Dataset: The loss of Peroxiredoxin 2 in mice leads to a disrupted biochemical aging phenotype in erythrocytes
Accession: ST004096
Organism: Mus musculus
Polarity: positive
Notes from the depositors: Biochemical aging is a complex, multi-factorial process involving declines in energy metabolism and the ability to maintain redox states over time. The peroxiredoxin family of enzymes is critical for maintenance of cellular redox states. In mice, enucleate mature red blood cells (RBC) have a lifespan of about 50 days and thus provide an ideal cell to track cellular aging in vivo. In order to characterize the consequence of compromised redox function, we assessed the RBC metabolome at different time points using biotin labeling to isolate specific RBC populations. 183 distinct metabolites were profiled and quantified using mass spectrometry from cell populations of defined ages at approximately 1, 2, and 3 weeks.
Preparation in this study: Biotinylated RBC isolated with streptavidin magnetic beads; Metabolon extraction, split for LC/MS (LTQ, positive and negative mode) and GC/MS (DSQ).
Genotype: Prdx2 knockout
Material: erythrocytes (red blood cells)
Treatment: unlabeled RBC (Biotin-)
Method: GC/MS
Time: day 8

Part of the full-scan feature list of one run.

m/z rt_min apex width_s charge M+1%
280.7 4.78 6.8e4 3 - -
102.0 4.78 7.5e4 3 - -
68.1 4.78 2.0e5 1 - -
96.1 4.78 1.7e5 2 - -
67.1 4.78 8.8e4 1 - -
170.8 4.78 8.3e4 1 - -
206.3 4.79 1.1e5 2 - -
149.1 4.83 8.6e4 3 - -
206.7 4.86 2.8e5 2 - -
80.1 4.86 2.7e5 1 - -
130.8 4.86 7.2e4 3 - -
53.1 4.86 2.8e5 1 - -
58.1 4.86 1.8e5 1 - -
60.1 4.86 1.7e5 1 - -
90.0 4.86 1.6e5 1 - -
78.0 4.86 9.5e4 2 - -
117.0 4.86 6.8e4 2 - -
79.1 4.87 2.9e5 1 - -
71.0 4.87 1.5e5 1 - -
97.1 4.87 1.2e5 1 - -
98.1 4.87 1.1e5 1 - -
65.0 4.87 1.0e5 1 - -
187.4 4.87 7.9e4 4 - -
51.1 4.87 7.5e4 1 - -
87.1 4.89 9.7e4 3 - -
56.2 4.90 2.7e5 1 - -
203.2 4.90 2.2e5 1 - -
145.2 4.90 1.4e5 1 - -
355.1 4.90 7.6e4 3 - -
141.2 4.90 7.1e4 1 - -
71.2 4.90 1.7e5 1 - -
281.1 4.91 2.1e5 3 - -
280.8 4.92 1.4e5 1 - -
132.4 4.92 8.2e4 2 - -
133.1 4.93 2.3e5 1 - -
177.1 4.93 1.3e5 1 - -
281.3 4.93 1.1e5 3 - -
116.8 4.93 1.0e5 1 - -
58.1 4.93 1.9e5 2 - -
80.5 4.93 1.6e5 1 - -
86.1 4.93 1.4e5 1 - -
145.6 4.93 1.4e5 1 - -
87.1 4.93 8.2e4 1 - -
132.0 4.93 8.0e4 1 - -
282.2 4.93 1.1e5 1 - -
225.1 4.93 9.8e4 1 1 15
115.0 4.94 9.0e4 2 - -
131.2 4.94 8.7e4 4 - -
100.1 4.94 1.7e5 3 - -
99.4 4.94 8.9e4 2 - -
193.2 4.97 9.1e4 2 - -
280.9 5.00 1.3e5 2 - -
148.1 5.00 1.4e5 3 - -
124.2 5.01 7.9e4 1 - -
71.4 5.01 7.4e4 3 - -
86.2 5.01 7.1e4 3 - -
56.1 5.02 1.3e5 2 - -
58.1 5.02 9.4e4 2 - -
116.4 5.02 6.9e4 1 - -
144.2 5.03 2.1e5 1 - -
59.1 5.03 1.6e5 3 - -
146.2 5.03 1.3e5 2 - -
131.1 5.03 1.2e5 1 - -
129.2 5.03 1.2e5 2 - -
117.1 5.03 1.1e5 1 - -
203.2 5.03 8.7e4 2 - -
175.1 5.03 7.9e4 2 - -
96.1 5.03 9.1e4 3 - -
70.1 5.03 8.3e4 2 - -
267.1 5.04 2.4e5 1 1 30
355.1 5.04 2.1e5 1 1 39
120.1 5.04 1.0e5 3 - -
251.0 5.04 7.2e4 1 1 23
269.2 5.05 8.2e4 1 - -
266.4 5.05 7.1e4 2 - -
71.8 5.05 1.0e5 4 - -
116.1 5.06 7.4e4 1 - -
58.1 5.08 6.7e4 1 - -
281.1 5.09 1.7e5 3 - -
158.2 5.09 1.4e5 1 1 12
100.0 5.09 1.4e5 2 - -
116.0 5.09 7.4e4 2 - -
148.1 5.11 1.9e5 2 - -
216.1 5.11 1.6e5 1 - -
59.1 5.11 1.4e5 2 - -
58.2 5.11 9.5e4 2 - -
146.1 5.11 8.6e4 3 - -
188.2 5.11 1.7e5 2 - -
56.1 5.11 1.0e5 1 - -
85.0 5.11 9.7e4 2 - -
69.0 5.12 2.3e5 1 - -
231.2 5.12 1.3e5 1 - -
133.1 5.12 8.9e4 5 - -
281.2 5.13 2.6e5 1 1 22
355.2 5.13 1.2e5 1 - -
267.2 5.13 1.1e5 2 - -
356.1 5.13 8.9e4 1 - -
204.1 5.13 7.1e4 1 - -
50.5 5.13 6.7e4 1 - -
206.5 5.14 1.4e5 2 - -
190.1 5.14 9.5e4 1 - -
131.0 5.14 8.0e4 3 - -
71.9 5.14 1.6e5 5 - -
96.2 5.15 6.9e4 1 - -
209.1 5.18 8.4e4 2 - -
146.2 5.19 6.8e4 1 - -
187.8 5.22 8.9e4 3 - -
66.2 5.22 9.3e4 6 - -
242.2 5.23 2.7e5 2 1 10
72.2 5.23 2.5e5 2 - -
100.1 5.23 2.2e5 2 - -
196.2 5.23 1.2e5 1 - -
71.2 5.23 1.0e5 2 - -
241.2 5.23 8.9e4 2 - -
192.1 5.23 3.3e5 2 - -
76.1 5.23 1.8e5 2 - -
191.2 5.23 1.2e5 3 - -
146.2 5.23 7.3e4 2 - -
120.0 5.23 7.8e4 3 - -
267.2 5.23 6.9e4 2 - -
193.2 5.24 9.5e4 2 - -
58.2 5.24 8.0e4 1 - -
78.1 5.25 1.0e5 2 - -
206.2 5.28 8.1e4 2 - -
179.2 5.29 8.4e4 2 - -
151.2 5.29 7.4e4 1 - -
96.0 5.31 8.0e4 2 - -
282.3 5.31 6.9e4 4 - -
281.1 5.32 2.1e5 2 1 17
84.1 5.32 1.5e5 1 - -
283.2 5.32 7.1e4 1 1 24
146.5 5.32 1.9e5 2 - -
133.0 5.32 1.4e5 1 - -
114.2 5.32 9.5e4 1 - -
104.1 5.32 9.3e4 1 - -
89.3 5.32 8.7e4 2 - -
117.1 5.32 8.2e4 1 - -
115.2 5.32 7.5e4 2 - -
106.1 5.32 7.1e4 1 - -
90.3 5.33 3.0e5 2 - -
103.0 5.33 2.1e5 1 - -
74.1 5.33 1.9e5 2 - -
188.1 5.33 1.9e5 2 - -
57.1 5.33 1.5e5 1 - -
51.2 5.33 1.4e5 1 - -
59.1 5.33 1.3e5 1 - -
79.1 5.33 1.3e5 1 - -
216.2 5.33 1.1e5 1 1 24
70.1 5.33 1.1e5 2 - -
119.1 5.33 9.9e4 2 - -
130.9 5.33 9.6e4 2 - -
66.1 5.33 9.4e4 2 - -
189.3 5.33 9.1e4 1 - -
52.2 5.33 9.1e4 1 - -
64.2 5.33 8.3e4 1 - -
50.3 5.33 8.1e4 2 - -
58.1 5.33 6.8e4 2 - -
55.1 5.33 6.8e4 3 - -
56.1 5.33 8.6e4 2 - -
63.2 5.33 8.2e4 1 - -
206.4 5.35 1.3e5 1 - -
190.8 5.35 7.4e4 1 - -
120.1 5.35 8.0e4 3 - -
202.2 5.38 1.3e5 1 - -
146.1 5.38 1.1e5 2 - -
143.2 5.38 6.9e4 2 - -
59.1 5.39 9.5e4 2 - -
145.3 5.39 8.7e4 2 - -
96.1 5.39 7.7e4 2 - -
146.5 5.39 1.5e5 1 - -
133.1 5.40 1.2e5 1 - -
211.1 5.40 7.4e4 1 - -
281.3 5.40 1.2e5 2 - -
267.2 5.42 8.5e4 3 - -
208.1 5.42 1.7e5 5 - -
117.0 5.42 1.2e5 1 1 16
249.1 5.43 2.0e5 1 - -
116.0 5.43 1.7e5 1 - -
146.1 5.43 1.5e5 2 - -
154.9 5.43 1.5e5 1 - -
209.1 5.43 1.4e5 2 - -
59.1 5.43 1.3e5 1 - -
192.1 5.43 1.3e5 5 - -
149.1 5.43 1.2e5 1 - -
144.0 5.43 1.2e5 1 - -
219.6 5.43 1.1e5 1 - -
206.1 5.43 1.1e5 2 - -
193.1 5.43 9.7e4 1 - -
158.1 5.43 8.7e4 2 - -
247.2 5.43 8.7e4 1 - -
130.8 5.43 8.6e4 1 - -
115.1 5.43 6.9e4 2 - -
145.1 5.43 6.7e4 1 - -
155.4 5.43 6.7e4 1 - -
133.0 5.43 2.3e5 1 - -
220.2 5.43 2.2e5 1 - -
191.1 5.43 1.9e5 1 - -
189.1 5.43 1.8e5 1 - -
148.1 5.43 1.6e5 1 - -
76.1 5.43 1.5e5 1 - -
232.1 5.43 1.5e5 1 - -
252.1 5.43 1.4e5 1 - -
130.1 5.43 1.4e5 1 - -
250.2 5.43 1.4e5 1 1 28
159.2 5.43 1.4e5 2 - -
100.1 5.43 1.3e5 1 - -
168.2 5.43 1.1e5 1 - -
132.0 5.43 8.5e4 1 - -
177.4 5.43 7.5e4 1 - -
152.1 5.43 7.3e4 1 - -
174.2 5.43 7.2e4 1 - -
167.5 5.43 7.2e4 1 - -
146.3 5.44 1.4e5 3 - -
131.3 5.44 9.1e4 1 - -
190.2 5.44 7.5e4 2 - -
188.2 5.45 8.9e4 4 - -
116.2 5.45 6.9e4 1 - -
125.4 5.46 1.1e5 2 - -
99.1 5.46 2.1e5 2 - -
70.1 5.46 1.9e5 4 - -
84.1 5.46 1.7e5 3 - -
112.1 5.46 8.3e4 2 - -
98.1 5.46 8.3e4 2 - -
55.2 5.47 1.2e5 2 - -
86.1 5.47 1.6e5 1 - -
127.4 5.47 7.1e4 2 - -
209.1 5.49 8.3e4 2 - -
211.0 5.49 9.4e4 2 - -
282.2 5.50 7.2e4 1 1 32
191.8 5.51 7.1e4 3 - -
146.0 5.52 1.1e5 2 - -
144.2 5.53 6.7e4 2 - -
102.0 5.54 1.1e5 1 - -
114.2 5.54 9.6e4 1 - -
148.9 5.54 8.4e4 5 - -
176.2 5.54 7.3e4 2 - -
84.0 5.54 1.2e5 1 - -
392.1 5.56 2.8e5 2 1 37
120.1 5.56 8.6e4 1 - -
151.2 5.56 9.7e4 2 - -
208.1 5.57 2.7e5 2 - -
205.8 5.57 1.2e5 2 - -
60.4 5.57 1.0e5 1 - -
66.1 5.57 9.3e4 1 - -
191.1 5.57 3.3e5 1 - -
336.2 5.57 2.4e5 1 - -
209.1 5.57 2.1e5 1 1 24
133.1 5.57 1.9e5 1 - -
189.1 5.57 1.8e5 1 - -
193.1 5.57 1.8e5 1 - -
192.2 5.57 1.7e5 2 - -
218.6 5.57 1.5e5 1 - -
190.2 5.57 1.3e5 2 - -
337.1 5.57 1.1e5 1 - -
115.0 5.57 8.4e4 1 - -
150.8 5.57 7.9e4 1 - -
219.8 5.57 3.0e5 1 - -
188.1 5.57 2.7e5 1 - -
224.1 5.57 2.7e5 1 - -
227.1 5.57 2.3e5 1 1 22
168.1 5.57 2.1e5 1 1 18
252.1 5.57 1.9e5 1 - -
146.2 5.57 1.7e5 2 - -
59.1 5.57 1.6e5 1 - -
216.3 5.57 1.3e5 1 - -
211.1 5.57 1.2e5 2 - -
145.3 5.57 1.1e5 1 - -
131.0 5.57 1.1e5 2 - -
103.1 5.57 1.1e5 2 - -
232.2 5.57 1.1e5 1 - -
70.1 5.57 1.1e5 2 - -
174.1 5.57 1.0e5 1 1 22
172.1 5.57 1.0e5 1 - -
101.1 5.57 8.6e4 1 - -
87.1 5.57 8.2e4 1 - -
338.0 5.57 8.0e4 1 - -
217.4 5.57 6.7e4 1 - -
251.3 5.57 6.7e4 1 - -
198.2 5.63 1.1e5 2 1 8
197.9 5.64 1.2e5 2 - -
178.2 5.64 2.1e5 1 - -
132.1 5.64 1.5e5 2 - -
180.1 5.64 1.3e5 1 - -
172.9 5.64 1.3e5 1 - -
120.1 5.64 1.3e5 2 - -
262.2 5.64 1.2e5 1 - -
316.2 5.64 1.2e5 1 1 30
66.0 5.64 1.0e5 1 - -
228.2 5.64 9.3e4 1 - -
263.2 5.64 9.1e4 1 - -
224.1 5.64 8.6e4 1 - -
170.0 5.64 8.3e4 1 - -
222.9 5.64 6.7e4 1 - -
59.1 5.65 3.2e5 1 - -
71.2 5.65 2.6e5 1 - -
150.1 5.65 2.5e5 1 - -
102.3 5.65 2.5e5 1 - -
58.1 5.65 2.5e5 1 - -
158.1 5.65 2.5e5 1 1 21
191.1 5.65 2.4e5 1 - -
168.1 5.65 2.1e5 1 - -
145.0 5.65 1.9e5 2 - -
115.0 5.65 1.7e5 1 - -
69.1 5.65 1.7e5 2 - -
76.1 5.65 1.7e5 2 - -
242.1 5.65 1.7e5 1 - -
70.0 5.65 1.6e5 1 - -
267.1 5.65 1.6e5 1 - -
137.0 5.65 1.4e5 1 - -
101.0 5.65 1.3e5 1 - -
116.2 5.65 1.3e5 1 - -
130.1 5.65 1.3e5 1 - -
190.2 5.65 1.2e5 2 - -
244.2 5.65 1.2e5 1 - -
195.1 5.65 1.1e5 1 - -
144.3 5.65 1.0e5 1 - -
189.1 5.65 9.9e4 1 - -
167.4 5.65 9.7e4 2 - -
179.2 5.65 9.6e4 1 - -
85.0 5.65 9.6e4 1 - -
61.0 5.65 9.2e4 1 - -
245.2 5.65 9.0e4 1 1 27
87.1 5.65 7.9e4 1 - -
57.1 5.65 7.7e4 1 - -
118.1 5.65 7.1e4 1 - -
86.2 5.65 7.0e4 2 - -
220.2 5.65 6.9e4 2 - -
282.0 5.65 2.4e5 1 - -
118.9 5.65 1.4e5 2 - -
117.0 5.65 1.4e5 1 - -
206.2 5.65 8.3e4 5 - -
283.2 5.65 1.0e5 1 1 26
369.1 5.65 7.4e4 1 - -
96.0 5.68 1.2e5 1 - -
188.4 5.69 7.2e4 3 - -
148.4 5.69 7.2e4 2 - -
56.1 5.70 1.2e5 2 - -
97.8 5.70 6.9e4 1 - -
58.1 5.70 8.1e4 1 - -
72.3 5.71 2.0e5 2 - -
100.0 5.71 1.9e5 1 - -
392.2 5.71 1.8e5 1 - -
281.1 5.71 1.7e5 2 - -
209.2 5.71 1.3e5 2 1 25
394.1 5.71 1.1e5 1 1 29
393.1 5.71 8.6e4 1 - -
191.1 5.71 1.1e5 1 - -
193.1 5.72 7.1e4 4 - -
133.1 5.73 7.4e4 4 - -
282.1 5.74 7.1e4 3 - -
202.2 5.75 1.9e5 1 1 14
130.3 5.75 1.7e5 1 - -
131.1 5.75 9.0e4 1 - -
146.0 5.75 8.0e4 2 - -
174.3 5.76 7.0e4 1 - -
206.4 5.77 9.7e4 2 - -
146.5 5.77 1.9e5 2 - -
59.1 5.77 7.8e4 4 - -
120.0 5.77 7.2e4 2 - -
145.7 5.77 6.8e4 1 - -
133.2 5.79 1.1e5 2 - -
255.1 5.80 1.0e5 1 - -
210.1 5.80 8.0e4 1 - -
119.0 5.80 7.5e4 1 - -
135.1 5.80 6.8e4 1 - -
132.9 5.81 8.9e4 2 - -
188.2 5.83 8.0e4 6 - -
191.0 5.84 1.1e5 2 - -
206.2 5.86 7.0e4 2 - -
191.9 5.86 6.6e4 4 - -
120.1 5.86 7.6e4 1 - -
208.1 5.87 1.5e5 1 - -
192.2 5.89 8.1e4 5 - -
66.1 5.89 6.8e4 1 - -
72.0 5.90 8.9e4 3 - -
59.1 5.94 8.2e4 2 - -
70.0 5.94 7.0e4 1 - -
188.0 5.94 6.7e4 1 - -
209.1 5.94 8.8e4 3 - -
99.6 5.94 7.5e4 1 - -
188.2 5.96 8.4e4 2 - -
72.3 5.96 1.4e5 3 - -
120.0 5.97 7.7e4 2 - -
281.1 5.99 1.1e5 7 - -
206.3 5.99 6.9e4 1 - -
209.2 5.99 8.5e4 1 - -
193.1 6.01 7.6e4 2 - -
71.9 6.01 1.2e5 2 - -
55.1 6.01 6.7e4 2 - -
190.1 6.01 2.5e5 3 - -
170.3 6.01 8.9e4 3 - -
131.1 6.02 1.7e5 1 - -
99.1 6.02 1.3e5 2 - -
172.3 6.02 1.1e5 2 - -
133.1 6.02 8.4e4 6 - -
52.0 6.02 8.0e4 1 - -
59.1 6.02 1.7e5 2 - -
170.6 6.02 1.1e5 3 - -
70.0 6.02 1.1e5 1 - -
114.2 6.02 9.0e4 2 - -
